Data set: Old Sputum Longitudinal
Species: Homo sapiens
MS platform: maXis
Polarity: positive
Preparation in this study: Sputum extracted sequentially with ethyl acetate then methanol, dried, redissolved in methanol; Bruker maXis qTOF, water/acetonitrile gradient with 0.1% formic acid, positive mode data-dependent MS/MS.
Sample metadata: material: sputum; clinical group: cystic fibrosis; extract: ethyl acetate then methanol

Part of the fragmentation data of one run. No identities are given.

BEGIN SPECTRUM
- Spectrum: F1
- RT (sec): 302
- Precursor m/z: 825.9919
n;Mass;int
1;177.153;393
2;184.066;548
3;218.151;370
4;243.924;348
5;298.106;378
6;434.235;637
7;437.182;1000
8;437.215;422
9;438.198;348
10;453.159;363
11;486.786;363
12;548.328;348
13;674.930;370
14;729.872;363
END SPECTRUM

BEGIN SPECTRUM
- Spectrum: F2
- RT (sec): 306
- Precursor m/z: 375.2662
n;Mass;int
1;135.115;831
2;139.115;662
3;175.038;831
4;177.158;675
5;184.008;714
6;190.128;766
7;250.856;662
8;263.067;831
9;273.162;727
10;309.126;662
11;312.322;701
12;327.223;779
13;356.408;662
14;361.236;1000
END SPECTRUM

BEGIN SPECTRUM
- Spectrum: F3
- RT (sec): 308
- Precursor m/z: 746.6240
n;Mass;int
1;132.100;106
2;184.068;1000
3;185.079;102
4;255.150;100
5;316.286;109
6;337.024;93
7;416.171;118
8;437.191;259
9;577.507;158
10;580.456;111
11;604.210;100
12;605.547;133
13;637.294;107
14;715.401;95
END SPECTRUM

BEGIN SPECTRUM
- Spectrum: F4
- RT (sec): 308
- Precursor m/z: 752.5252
n;Mass;int
1;102.047;137
2;119.080;137
3;120.079;142
4;187.142;154
5;340.279;544
6;344.239;172
7;350.133;132
8;416.707;139
9;437.192;1000
10;438.198;261
11;439.206;228
12;509.969;182
13;510.239;132
14;577.507;195
END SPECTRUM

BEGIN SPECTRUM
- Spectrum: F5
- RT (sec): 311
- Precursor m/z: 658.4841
n;Mass;int
1;159.058;155
2;215.134;132
3;241.097;515
4;244.259;1000
5;245.259;198
6;363.219;182
7;393.294;147
8;437.190;260
9;438.201;137
10;485.464;175
11;499.224;142
12;536.921;147
13;598.977;150
14;604.688;132
END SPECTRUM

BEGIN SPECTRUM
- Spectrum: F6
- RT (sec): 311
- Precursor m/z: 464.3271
n;Mass;int
1;127.027;481
2;129.100;580
3;149.126;466
4;184.065;931
5;263.234;435
6;282.273;672
7;283.276;450
8;292.293;1000
9;293.298;748
10;305.025;435
11;310.308;382
12;345.202;481
13;364.209;550
14;446.053;427
END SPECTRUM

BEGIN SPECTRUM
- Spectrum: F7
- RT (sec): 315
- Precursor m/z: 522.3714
n;Mass;int
1;95.032;162
2;104.097;301
3;124.992;389
4;151.081;165
5;167.967;156
6;184.069;1000
7;185.069;290
8;214.094;151
9;251.048;162
10;270.230;153
11;301.170;159
12;314.275;148
13;437.201;287
14;461.205;159
END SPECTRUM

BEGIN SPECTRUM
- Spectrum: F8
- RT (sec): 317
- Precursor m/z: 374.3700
n;Mass;int
1;48.017;563
2;148.995;389
3;159.998;500
4;192.952;413
5;195.017;405
6;198.990;437
7;200.188;444
8;253.924;476
9;268.085;413
10;269.259;405
11;277.079;500
12;286.042;508
13;312.325;1000
14;372.257;405
END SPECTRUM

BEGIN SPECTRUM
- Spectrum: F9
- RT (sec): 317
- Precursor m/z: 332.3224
n;Mass;int
1;102.087;223
2;135.082;170
3;146.113;164
4;149.053;179
5;187.857;190
6;246.061;188
7;270.027;149
8;270.274;1000
9;271.281;250
10;286.298;161
11;314.296;253
12;315.313;190
13;319.022;164
14;330.340;414
END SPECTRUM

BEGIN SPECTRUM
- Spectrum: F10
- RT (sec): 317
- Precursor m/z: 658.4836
n;Mass;int
1;51.055;67
2;117.052;89
3;199.179;61
4;221.126;61
5;241.097;102
6;242.102;86
7;244.259;1000
8;245.259;105
9;246.292;72
10;340.704;86
11;411.149;63
12;437.190;148
13;438.200;67
14;600.132;66
END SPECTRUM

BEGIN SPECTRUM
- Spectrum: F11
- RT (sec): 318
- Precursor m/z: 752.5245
n;Mass;int
1;263.137;111
2;299.192;98
3;312.148;102
4;339.291;100
5;366.712;123
6;371.210;102
7;403.176;128
8;437.189;1000
9;438.191;387
10;439.194;109
11;439.243;102
12;499.278;130
13;553.258;100
14;578.549;121
END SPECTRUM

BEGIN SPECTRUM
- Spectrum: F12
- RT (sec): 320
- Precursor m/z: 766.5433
n;Mass;int
1;107.958;121
2;173.085;117
3;237.148;115
4;304.147;137
5;353.124;123
6;424.028;111
7;437.189;1000
8;438.191;188
9;438.238;111
10;449.842;103
11;516.150;119
12;548.811;111
13;583.122;103
14;675.869;143
END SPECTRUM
